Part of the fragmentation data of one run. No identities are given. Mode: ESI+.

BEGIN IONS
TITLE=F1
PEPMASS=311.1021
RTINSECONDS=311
65.0380 8
67.0532 9
69.0360 8
79.0542 13
81.0690 14
91.0540 34
92.0599 7
93.0695 66
94.0738 12
95.0481 16
96.0512 7
97.0285 100
105.0675 9
107.0486 9
109.0658 17
111.0457 17
117.0694 8
119.0473 11
119.0843 8
120.0553 11
121.0642 15
123.0449 8
131.0822 7
137.0590 80
138.0665 83
139.0729 11
147.0799 20
149.0594 12
159.0797 11
165.0529 29
167.0740 7
173.0991 7
179.0727 12
201.0922 10
229.0873 13
231.1052 8
END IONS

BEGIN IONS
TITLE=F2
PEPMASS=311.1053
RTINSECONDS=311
67.0519 8
69.0321 8
77.0403 10
79.0523 13
81.0688 22
91.0532 34
92.0628 9
93.0696 72
95.0511 16
97.0289 100
98.0317 8
109.0634 12
111.0456 9
119.0482 11
119.0834 16
121.0633 10
133.0648 9
137.0598 83
138.0676 77
139.0708 12
145.0970 7
147.0801 14
149.0631 8
163.0801 8
165.0552 29
167.0816 7
171.0830 9
179.0716 15
181.0855 14
183.0755 9
185.0906 7
201.0913 7
219.1020 7
229.0866 11
247.1029 7
257.0776 7
END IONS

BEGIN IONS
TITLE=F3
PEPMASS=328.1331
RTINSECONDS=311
69.0321 6
79.0516 12
81.0319 4
81.0719 7
83.0466 5
91.0543 14
93.0695 36
95.0481 12
97.0293 49
105.0664 7
107.0506 4
109.0645 9
109.1029 5
111.0441 18
119.0491 6
119.0843 4
120.0527 5
121.0637 6
123.0422 5
125.0634 4
131.0834 5
137.0594 63
138.0661 100
139.0440 6
139.0700 8
143.0806 4
147.0828 15
148.0864 4
149.0566 8
161.0676 4
165.0508 4
165.0886 5
177.0509 5
179.0682 16
217.0894 5
293.1211 4
END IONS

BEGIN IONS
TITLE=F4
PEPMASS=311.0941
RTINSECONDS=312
67.0521 9
69.0348 7
77.0386 7
79.0522 7
81.0709 8
91.0528 27
93.0710 40
95.0489 18
97.0283 100
98.0304 12
105.0761 7
107.0500 6
109.0626 27
111.0455 9
119.0468 15
119.0838 12
120.0562 8
121.0661 13
123.0436 7
133.0620 8
137.0601 80
138.0655 58
139.0733 7
147.0822 11
149.0623 11
151.0761 8
159.0817 7
165.0546 28
179.0694 9
181.0856 9
201.0861 8
213.0912 7
219.1014 9
229.0826 14
231.1025 7
247.0934 9
END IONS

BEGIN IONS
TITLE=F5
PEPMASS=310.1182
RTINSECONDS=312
79.0546 9
81.0694 18
91.0558 19
93.0701 58
95.0484 17
97.0288 100
105.0710 11
107.0473 13
109.0640 25
111.0426 9
117.0673 12
119.0486 15
119.0858 12
120.0540 15
121.0641 20
123.0423 11
133.0646 13
135.0820 8
137.0597 86
138.0682 86
139.0745 10
147.0425 9
147.0800 19
149.0620 12
155.0860 10
163.0735 9
165.0548 54
173.0944 8
179.0709 9
181.0856 9
183.0696 14
201.0935 18
213.0866 8
229.0986 15
247.1003 8
275.0908 13
END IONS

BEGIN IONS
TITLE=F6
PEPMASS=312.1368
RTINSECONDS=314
69.0314 10
91.0545 28
92.0572 13
93.0707 39
95.0484 27
97.0288 100
98.0309 9
105.0691 10
107.0484 9
109.0632 18
111.0425 16
119.0520 14
119.0828 16
121.0638 23
123.0789 12
125.0606 24
129.0635 10
135.0793 15
137.0588 61
138.0656 66
139.0743 11
147.0839 18
149.0593 19
155.0802 9
157.0988 10
165.0558 27
165.0922 11
169.0628 9
181.0861 34
195.0766 9
201.0937 14
205.0854 9
219.1003 10
229.0933 17
230.0854 12
247.0912 12
END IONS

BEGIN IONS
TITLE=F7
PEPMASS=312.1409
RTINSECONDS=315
79.0539 11
91.0545 26
93.0686 24
95.0512 22
97.0292 100
105.0676 19
109.0633 14
111.0442 15
119.0859 13
121.0641 25
123.0848 9
125.0589 14
137.0577 41
138.0650 33
143.0835 12
147.0762 17
149.0578 23
157.0933 8
159.0939 8
162.0679 9
163.0727 9
165.0564 21
166.0581 8
167.0756 13
179.0712 16
181.0872 30
185.0972 12
187.0717 8
201.0888 21
205.0900 11
213.0869 11
219.1034 10
229.0866 17
230.0902 11
259.0924 9
277.1070 8
END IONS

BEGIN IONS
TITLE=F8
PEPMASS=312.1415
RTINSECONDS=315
69.0336 8
79.0533 10
81.0714 9
91.0524 12
93.0704 35
95.0500 20
97.0284 100
105.0674 9
109.0648 13
111.0405 9
113.0239 9
119.0876 18
121.0646 11
125.0557 8
131.0843 9
133.0653 14
135.0850 9
137.0627 35
138.0663 28
143.0842 9
147.0867 16
149.0615 8
162.0687 10
163.0724 11
165.0527 18
179.0765 10
181.0846 33
183.0760 14
201.0924 16
205.0894 10
213.0938 10
219.1005 17
229.0851 17
247.0982 16
259.0984 11
277.1077 9
END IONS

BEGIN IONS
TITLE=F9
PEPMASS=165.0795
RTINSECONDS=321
65.0364 9
67.0549 11
77.0390 8
78.0463 5
79.0563 10
81.0699 5
91.0552 100
92.0616 6
95.0871 6
103.0535 10
104.0602 8
109.0992 9
117.0820 5
119.0868 14
END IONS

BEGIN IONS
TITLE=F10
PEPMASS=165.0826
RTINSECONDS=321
65.0365 5
67.0551 15
77.0380 11
78.0395 4
79.0566 14
81.0679 8
89.0390 15
91.0546 100
92.0625 10
93.0695 10
95.0476 6
97.0295 6
103.0529 15
104.0617 10
107.0855 6
109.1046 5
117.0701 19
119.0838 10
END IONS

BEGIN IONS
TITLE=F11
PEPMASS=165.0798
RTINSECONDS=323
63.0178 5
65.0381 6
67.0533 21
77.0383 17
79.0566 6
80.0644 6
81.0711 8
89.0409 8
91.0539 100
92.0529 11
93.0743 5
95.0851 5
103.0562 7
104.0605 10
109.0744 5
109.1002 16
117.0671 11
119.0849 15
END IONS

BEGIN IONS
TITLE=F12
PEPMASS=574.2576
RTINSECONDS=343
261.1115 30
262.1156 5
262.1570 3
279.1227 100
280.1258 20
281.1331 3
296.1497 4
END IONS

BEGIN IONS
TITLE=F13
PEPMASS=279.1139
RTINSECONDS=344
69.0327 18
79.0533 15
91.0532 25
93.0706 17
97.0285 100
105.0696 41
107.0481 11
107.0863 30
117.0709 26
118.0768 39
119.0843 42
121.0630 38
131.0847 18
135.0816 21
141.0709 18
143.0863 25
145.0634 32
146.0720 74
147.0776 22
149.0612 15
156.0905 16
157.0991 11
159.1136 22
163.0751 31
164.0826 22
169.1004 66
170.1073 12
171.1160 14
173.0952 19
182.0756 14
183.0758 11
184.0903 13
187.1104 23
197.0954 55
215.1066 26
225.0912 20
END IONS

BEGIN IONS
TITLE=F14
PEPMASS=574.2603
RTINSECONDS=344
243.0978 4
261.1123 27
262.1114 4
279.1219 100
280.1283 15
296.1494 10
END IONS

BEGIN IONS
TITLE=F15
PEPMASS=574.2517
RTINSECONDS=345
261.1111 30
262.1175 6
279.1227 100
280.1271 15
296.1506 4
END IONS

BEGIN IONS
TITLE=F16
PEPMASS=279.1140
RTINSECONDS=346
69.0326 20
79.0536 18
91.0547 21
93.0699 20
97.0282 100
105.0698 51
107.0868 21
117.0710 24
118.0770 42
119.0843 39
121.0642 28
129.0676 10
131.0865 16
135.0792 29
141.0706 17
142.0773 12
143.0854 25
145.0639 34
146.0717 79
147.0774 15
149.0597 18
154.0772 19
159.1154 24
163.0727 32
164.0818 24
165.0903 18
166.0793 10
169.1006 59
171.1145 12
173.0941 12
184.0872 11
187.1110 26
197.0959 57
198.1004 11
215.1076 28
225.0912 20
END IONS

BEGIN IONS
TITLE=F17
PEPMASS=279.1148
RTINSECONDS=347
69.0336 10
91.0544 18
93.0695 14
97.0277 100
105.0686 38
107.0479 9
107.0848 12
117.0696 27
118.0760 30
119.0836 41
121.0655 19
131.0885 11
135.0805 18
137.0616 9
141.0712 10
143.0831 21
145.0640 38
146.0734 66
147.0767 21
149.0598 16
154.0773 14
156.0951 16
157.1007 9
159.0788 13
159.1178 15
163.0752 30
164.0837 24
165.0891 18
169.1014 53
171.1167 13
182.0714 13
187.1131 18
197.0965 48
215.1061 30
225.0909 18
243.1030 10
END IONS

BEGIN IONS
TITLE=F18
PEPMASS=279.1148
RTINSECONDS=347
69.0328 13
79.0543 13
91.0538 26
93.0709 12
97.0276 100
105.0693 53
107.0864 18
117.0696 29
118.0777 35
119.0847 47
121.0642 22
131.0865 13
133.0636 14
135.0786 32
137.0590 11
141.0665 17
143.0839 23
145.0642 34
146.0728 83
147.0797 17
149.0607 20
154.0772 19
156.0921 17
159.0800 22
159.1158 22
163.0725 26
164.0829 23
165.0893 15
169.1003 53
179.0850 12
182.0712 17
184.0877 14
187.1113 15
197.0951 50
215.1090 31
225.0868 20
END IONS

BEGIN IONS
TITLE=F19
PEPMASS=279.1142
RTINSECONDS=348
79.0528 19
91.0528 28
93.0695 20
97.0280 100
105.0698 37
107.0492 14
107.0851 20
117.0685 32
118.0759 32
119.0859 44
121.0665 23
131.0868 21
133.0661 11
135.0795 25
143.0857 21
145.0627 31
146.0721 79
147.0782 18
149.0588 14
154.0790 19
156.0943 13
157.1000 10
159.0807 14
159.1150 27
163.0732 37
164.0828 24
165.0878 12
169.1013 61
171.1177 13
179.0829 11
182.0723 16
187.1124 24
197.0947 47
199.1116 15
215.1057 20
225.0878 20
END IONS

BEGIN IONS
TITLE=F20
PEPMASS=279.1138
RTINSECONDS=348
79.0534 19
81.0684 10
91.0552 26
93.0706 16
97.0280 100
105.0702 40
107.0859 16
117.0698 30
118.0756 25
119.0856 53
121.0636 23
131.0861 18
133.0668 12
135.0789 21
141.0730 11
143.0854 26
145.0655 34
146.0724 93
147.0775 21
149.0594 19
154.0756 17
156.0932 18
159.0792 16
159.1152 20
163.0762 33
164.0827 25
165.0884 19
169.1013 65
171.1184 14
182.0713 17
187.1111 22
197.0960 53
199.1106 11
215.1050 29
225.0900 23
243.1016 15
END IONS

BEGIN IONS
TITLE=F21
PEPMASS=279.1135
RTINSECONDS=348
79.0551 16
81.0692 15
91.0547 18
93.0718 16
97.0290 100
105.0693 48
107.0490 12
107.0840 14
117.0711 22
118.0778 37
119.0850 50
121.0638 25
131.0827 14
133.0664 16
135.0804 22
141.0709 11
143.0842 16
145.0655 34
146.0723 83
147.0789 31
149.0598 19
154.0761 15
156.0928 19
159.0818 14
159.1151 19
163.0760 38
164.0829 34
165.0892 18
169.1006 66
173.0947 11
187.1096 24
197.0967 54
198.1024 11
215.1081 23
225.0917 18
243.0984 13
END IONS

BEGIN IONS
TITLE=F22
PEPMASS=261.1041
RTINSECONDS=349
79.0541 10
91.0546 24
93.0733 13
97.0297 19
105.0695 52
115.0542 12
117.0684 24
118.0771 42
119.0856 33
121.0621 24
128.0613 11
131.0504 11
131.0862 12
133.0616 11
135.0794 14
141.0685 13
142.0761 13
143.0840 13
145.0646 36
146.0723 100
147.0820 12
149.0592 16
154.0774 16
155.0834 16
156.0929 13
159.0794 15
159.1150 11
163.0712 11
164.0857 10
169.1009 26
170.1093 10
171.1135 13
181.0625 11
182.0742 11
197.0984 27
215.1060 11
END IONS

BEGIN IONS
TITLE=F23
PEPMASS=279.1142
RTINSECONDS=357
69.0332 19
79.0528 17
81.0688 10
91.0541 23
93.0696 21
97.0285 100
105.0702 39
107.0839 10
111.0429 15
117.0695 17
118.0779 20
119.0848 29
121.0642 31
129.0726 14
131.0867 21
135.0794 10
141.0686 11
143.0844 27
145.0633 24
146.0713 41
147.0790 12
154.0773 15
156.0916 11
159.0809 10
159.1181 23
163.0743 16
165.0886 13
169.1015 51
170.1030 11
171.0811 10
171.1129 13
182.0715 13
187.1114 27
197.0972 37
215.1063 23
225.0909 15
END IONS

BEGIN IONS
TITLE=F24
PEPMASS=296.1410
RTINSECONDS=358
69.0333 13
79.0507 11
91.0539 11
93.0707 23
97.0275 100
105.0705 35
107.0841 11
117.0692 17
118.0793 16
119.0847 27
121.0642 32
131.0835 19
137.0564 14
143.0861 17
145.0613 16
146.0732 33
147.0799 30
149.0621 16
159.0761 19
159.1158 23
163.0731 28
164.0856 10
165.0885 22
169.1013 46
171.1150 14
173.0908 11
179.0869 10
182.0776 11
187.1105 29
197.0971 47
198.0972 11
215.1062 71
225.0915 16
233.1164 17
243.1022 34
261.1130 22
END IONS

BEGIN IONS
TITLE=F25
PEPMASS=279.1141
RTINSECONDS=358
69.0328 14
79.0546 10
91.0542 15
93.0694 15
97.0282 100
105.0703 38
107.0839 10
117.0688 19
118.0790 17
119.0855 22
121.0642 24
131.0857 19
135.0812 9
141.0700 8
143.0857 17
145.0639 11
145.1005 10
146.0711 29
147.0774 13
149.0590 9
154.0772 11
155.0839 8
156.0918 10
159.0827 11
159.1163 20
163.0744 9
165.0908 9
169.1002 42
171.1162 8
172.0853 9
173.0914 8
182.0717 10
187.1112 17
197.0951 33
215.1048 21
225.0907 10
END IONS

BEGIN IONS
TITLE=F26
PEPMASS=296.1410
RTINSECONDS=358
69.0332 15
91.0556 19
93.0707 20
95.0483 11
97.0286 100
105.0702 37
117.0704 14
118.0803 19
119.0866 22
121.0632 37
135.0801 17
143.0852 21
145.0636 13
145.0991 12
146.0731 40
147.0808 25
159.0787 15
159.1163 18
163.0744 39
164.0838 18
165.0905 26
167.0714 12
169.1000 49
170.1004 16
171.0790 11
171.1153 12
173.0932 22
187.1126 36
197.0947 57
199.1098 13
215.1077 73
216.1087 13
225.0914 21
233.1176 13
243.1008 33
261.1117 23
END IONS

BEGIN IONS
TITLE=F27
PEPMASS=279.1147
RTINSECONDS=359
69.0329 18
79.0534 13
91.0539 21
93.0696 19
97.0285 100
105.0695 40
107.0867 10
111.0440 8
117.0701 26
118.0771 19
119.0855 24
121.0648 25
128.0616 8
129.0689 9
131.0863 20
135.0802 11
141.0708 9
143.0859 18
145.0650 14
145.0977 10
146.0732 27
147.0785 16
149.0608 10
154.0773 12
159.0798 11
159.1159 23
163.0777 13
165.0889 8
169.1005 50
170.1055 10
179.0855 8
187.1116 17
197.0959 41
198.0999 9
215.1073 22
225.0931 10
END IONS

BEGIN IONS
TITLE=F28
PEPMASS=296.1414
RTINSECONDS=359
69.0332 17
93.0719 19
97.0284 100
105.0704 25
107.0856 15
111.0449 15
117.0680 19
118.0767 19
119.0846 20
121.0649 28
131.0855 20
135.0805 28
137.0589 15
143.0856 20
145.0649 19
146.0710 39
147.0813 19
149.0606 10
154.0748 12
159.0809 11
159.1155 16
163.0762 23
164.0796 14
165.0901 25
169.0997 46
171.0789 12
171.1155 11
187.1130 30
197.0975 57
198.0983 10
201.0894 11
215.1059 57
216.1122 10
225.0930 21
243.1020 31
261.1119 27
END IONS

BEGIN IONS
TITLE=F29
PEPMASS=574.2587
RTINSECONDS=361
233.1162 4
261.1118 12
262.1152 3
279.1227 100
280.1264 16
296.1504 6
297.1538 3
END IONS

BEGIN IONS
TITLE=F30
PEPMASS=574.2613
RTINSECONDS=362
233.1166 4
243.1007 2
261.1136 11
262.1129 2
279.1226 100
280.1259 15
281.1293 2
296.1471 6
END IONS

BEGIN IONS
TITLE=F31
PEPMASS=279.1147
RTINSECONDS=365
69.0329 13
79.0545 13
91.0545 13
93.0701 17
97.0283 100
105.0698 29
107.0844 9
117.0697 17
118.0771 15
119.0853 23
121.0648 18
129.0697 8
131.0849 16
133.0651 9
135.0810 11
141.0705 9
143.0842 14
145.0634 16
145.0982 8
146.0721 29
147.0797 13
149.0598 7
154.0786 10
159.0800 13
159.1156 16
163.0754 13
164.0838 7
165.0888 10
167.0716 10
169.1005 36
173.0958 7
182.0717 8
187.1128 16
197.0961 31
215.1076 20
225.0914 8
END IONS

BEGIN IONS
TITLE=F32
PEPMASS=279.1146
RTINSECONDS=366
69.0326 11
79.0538 12
91.0546 15
93.0695 14
95.0481 6
97.0284 100
105.0695 27
107.0850 9
111.0436 7
117.0710 16
118.0771 16
119.0851 19
121.0648 20
131.0863 13
135.0802 13
137.0600 9
143.0862 12
145.0648 17
145.0982 8
146.0724 28
147.0800 11
149.0612 6
154.0778 8
156.0919 7
159.0800 11
159.1169 16
163.0758 11
165.0906 9
167.0713 12
169.1016 36
179.0860 7
182.0723 7
187.1124 16
197.0966 26
215.1078 18
225.0888 8
END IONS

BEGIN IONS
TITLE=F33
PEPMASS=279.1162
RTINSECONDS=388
65.0442 15
67.0561 16
69.0337 22
77.0385 21
83.0473 46
84.9180 15
91.0540 21
93.0698 46
95.0522 14
95.0851 18
97.0281 100
105.0714 35
111.0441 39
121.0652 65
131.0857 12
134.0882 10
135.0773 16
137.0567 13
141.0708 11
144.0865 10
145.0631 12
145.0993 14
146.0697 10
147.0833 11
149.0579 11
154.0765 11
159.0829 18
159.1163 22
163.0771 14
169.1053 17
171.0822 10
173.0942 19
187.1078 23
197.0944 11
215.1048 13
243.0948 11
END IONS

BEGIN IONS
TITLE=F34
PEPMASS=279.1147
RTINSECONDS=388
67.0537 25
69.0336 13
77.0420 9
79.0549 19
83.0498 39
91.0561 25
93.0703 46
95.0520 15
95.0851 13
97.0282 91
98.0307 8
104.0758 8
105.0713 35
107.0834 8
111.0436 73
117.0748 11
121.0647 100
122.0692 18
123.0800 27
131.0840 8
135.0808 18
139.0414 9
144.0939 9
145.0991 18
147.0875 11
149.0619 15
158.0675 8
159.1166 14
163.0816 10
169.0981 25
173.0964 14
182.0706 8
187.1141 16
197.0961 18
201.0880 15
215.1043 24
END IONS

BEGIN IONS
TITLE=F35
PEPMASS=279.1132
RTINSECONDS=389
67.0536 17
69.0325 11
77.0376 9
83.0480 35
91.0571 13
93.0695 51
95.0504 11
95.0843 20
97.0281 100
103.0556 8
105.0694 33
107.0839 11
111.0443 61
121.0639 57
122.0678 13
123.0802 28
131.0872 9
135.0784 15
139.0382 15
139.0779 8
143.0838 12
145.0713 9
145.1015 9
147.0779 10
149.0611 18
154.0772 8
155.0825 8
159.0787 14
159.1167 18
163.0759 8
169.1013 14
172.0845 8
173.0955 18
187.1103 31
197.0972 19
215.1072 29
END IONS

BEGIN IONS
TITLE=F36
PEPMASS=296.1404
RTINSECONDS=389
69.0330 35
77.0415 12
81.0335 12
81.0660 14
83.0470 34
91.0546 24
93.0707 33
95.0510 22
97.0284 79
105.0704 19
109.0607 21
111.0446 50
119.0845 17
121.0239 14
121.0644 100
123.0807 27
133.0690 13
135.0792 14
137.0561 12
139.0397 19
139.0730 34
145.0643 16
145.1016 13
147.0838 19
149.0608 39
159.0789 15
159.1145 24
169.1023 21
173.0980 20
177.0892 17
187.1114 36
197.0967 25
201.0920 16
215.1060 44
225.0915 23
233.1183 15
END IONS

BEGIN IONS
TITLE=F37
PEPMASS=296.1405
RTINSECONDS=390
67.0539 14
69.0334 22
79.0558 11
83.0497 23
91.0555 15
93.0697 38
97.0276 100
105.0700 16
111.0438 50
111.0797 13
119.0856 12
121.0651 89
122.0683 12
123.0793 24
133.0604 15
135.0802 14
139.0378 19
139.0772 20
143.0856 13
147.0789 11
149.0585 38
155.0801 11
159.1154 20
163.0740 15
165.0920 13
167.0697 15
169.1021 16
173.0939 24
187.1103 38
197.0975 18
199.1091 11
201.0911 17
215.1077 41
233.1196 21
243.1004 16
261.1082 11
END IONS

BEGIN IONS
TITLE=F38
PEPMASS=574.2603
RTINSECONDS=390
113.0604 2
233.1138 4
251.1345 3
261.1169 5
279.1232 100
280.1275 18
281.1514 3
296.1476 16
297.1521 5
END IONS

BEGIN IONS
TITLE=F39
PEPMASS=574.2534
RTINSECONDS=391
151.0886 2
167.0891 2
233.1131 3
261.1054 3
261.1472 3
279.1224 100
280.1218 18
281.1235 3
296.1475 15
297.1503 3
END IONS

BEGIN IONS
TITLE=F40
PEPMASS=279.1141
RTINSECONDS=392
67.0534 23
69.0340 22
77.0369 10
83.0487 45
91.0540 19
93.0698 40
95.0515 10
95.0840 18
97.0280 100
97.0566 8
105.0705 27
111.0429 64
117.0705 10
119.0841 8
121.0654 74
122.0680 9
123.0787 20
131.0845 12
135.0788 17
139.0363 18
139.0720 11
141.0678 9
143.0848 10
145.0611 8
145.1037 10
147.0782 12
149.0621 16
159.0804 14
159.1152 15
169.0997 16
173.0957 13
187.1134 28
197.0963 12
215.1069 15
225.0898 8
233.1094 10
END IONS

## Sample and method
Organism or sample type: Eremophila compacta
Acquired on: micrOTOF-Q II
Study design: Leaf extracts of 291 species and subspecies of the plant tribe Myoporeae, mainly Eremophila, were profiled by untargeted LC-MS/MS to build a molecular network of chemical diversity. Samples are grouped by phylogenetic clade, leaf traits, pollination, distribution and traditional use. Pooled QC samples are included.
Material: leaf extract
Setting: eremean
Phylogenetic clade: h10
Data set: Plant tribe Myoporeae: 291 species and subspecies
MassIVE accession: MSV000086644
